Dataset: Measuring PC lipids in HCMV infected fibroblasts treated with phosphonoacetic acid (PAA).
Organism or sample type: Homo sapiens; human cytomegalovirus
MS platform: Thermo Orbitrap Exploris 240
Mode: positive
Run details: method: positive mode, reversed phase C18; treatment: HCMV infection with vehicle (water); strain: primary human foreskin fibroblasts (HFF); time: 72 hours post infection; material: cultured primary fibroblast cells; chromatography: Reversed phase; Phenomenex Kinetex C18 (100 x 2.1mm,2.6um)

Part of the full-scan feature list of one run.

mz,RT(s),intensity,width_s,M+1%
880.6766,580,1.4e5,9,76
857.7187,580,1.4e5,22,-
1056.6831,580,7.7e4,12,-
840.5722,580,6.1e4,9,-
881.7183,582,1.1e5,15,-
699.5935,582,6.4e4,11,-
873.7135,583,5.2e5,18,-
544.1374,583,6.2e4,11,-
582.8622,583,6.2e4,31,-
906.6926,583,6.1e4,5,-
922.7253,583,3.6e5,21,49
444.4046,583,8.6e4,43,-
610.6245,583,8.2e4,36,-
856.7149,584,2.3e5,24,-
737.7491,584,1.3e5,5,-
901.7358,584,6.9e4,17,-
236.1725,584,6.7e4,28,-
300.0722,584,6.7e4,27,-
779.5565,584,6.3e4,14,-
660.6647,585,4.6e5,5,68
779.7961,585,4.0e5,5,46
700.6573,585,3.9e5,5,31
765.7808,585,2.8e5,4,41
751.7650,585,1.6e5,6,64
722.7135,585,1.0e5,5,-
438.3786,585,8.5e4,13,-
547.4184,585,6.0e4,6,-
949.7449,586,1.2e5,17,-
1364.9609,586,8.5e4,11,-
682.4863,586,7.9e4,30,-
369.3516,586,6.8e4,24,-
779.5927,586,6.4e4,11,-
262.1517,587,6.7e4,5,-
517.4467,587,6.7e4,12,-
681.7059,587,6.6e4,9,-
520.4360,587,6.5e4,28,-
727.6809,587,6.3e4,8,-
974.7563,587,6.2e4,18,-
468.3889,587,6.1e4,20,-
804.5464,588,5.5e5,240,-
230.2115,588,9.5e4,59,-
221.1172,588,8.3e4,74,-
318.2444,588,7.8e4,22,-
311.2944,588,6.2e4,14,-
384.3470,588,5.9e4,8,-
394.3466,589,9.5e4,24,-
654.3133,589,9.4e4,66,-
1081.3086,590,1.3e5,4,-
1124.3756,590,1.2e5,4,-
698.6295,590,1.2e5,4,-
628.6029,590,9.8e4,6,-
686.4389,590,8.7e4,16,-
258.2702,590,6.0e4,29,-
206.1903,591,7.4e4,59,-
445.1198,591,6.1e4,9,-
1395.9302,592,1.3e5,8,94
496.4197,592,8.4e4,18,-
371.1012,592,6.4e4,8,-
1390.9741,593,2.1e5,9,88
948.7410,593,1.6e5,25,-
912.7408,593,9.1e4,26,-
367.3360,593,7.0e4,8,-
759.5733,593,6.6e4,18,-
562.4466,593,6.1e4,18,-
696.6496,594,1.4e5,5,54
492.8836,594,8.4e4,85,-
850.6104,594,6.2e4,20,-
924.7410,595,2.2e5,29,-
820.5211,595,1.8e5,8,-
862.6467,595,9.8e4,35,-
498.2430,595,6.7e4,9,-
224.2008,595,6.4e4,8,-
886.7250,597,9.8e4,19,-
560.8711,597,8.4e4,79,-
651.8659,597,8.3e4,28,-
238.1671,597,7.6e4,43,-
324.2468,598,7.6e4,24,-
544.1374,598,6.1e4,15,-
722.6663,599,1.6e5,5,59
806.7598,599,8.0e4,5,-
1443.9289,599,7.4e4,12,-
716.6764,599,6.2e4,17,-
1421.9449,600,1.2e5,13,-
882.7295,600,7.2e4,24,-
497.3815,600,6.4e4,31,-
1416.9910,601,1.5e5,11,105
880.7149,601,7.9e4,10,-
220.1777,601,6.7e4,21,-
925.7444,602,1.5e5,27,-
249.1851,602,6.1e4,5,-
517.4468,602,6.0e4,11,-
950.7562,603,1.4e5,23,-
558.4518,603,6.4e4,19,-
559.4935,605,8.0e4,50,-
1404.9912,605,6.3e4,11,-
908.2587,605,6.0e4,10,-
903.7510,606,8.0e4,11,-
550.4099,606,7.8e4,29,-
205.0859,606,6.2e4,13,-
900.7411,607,7.1e5,22,-
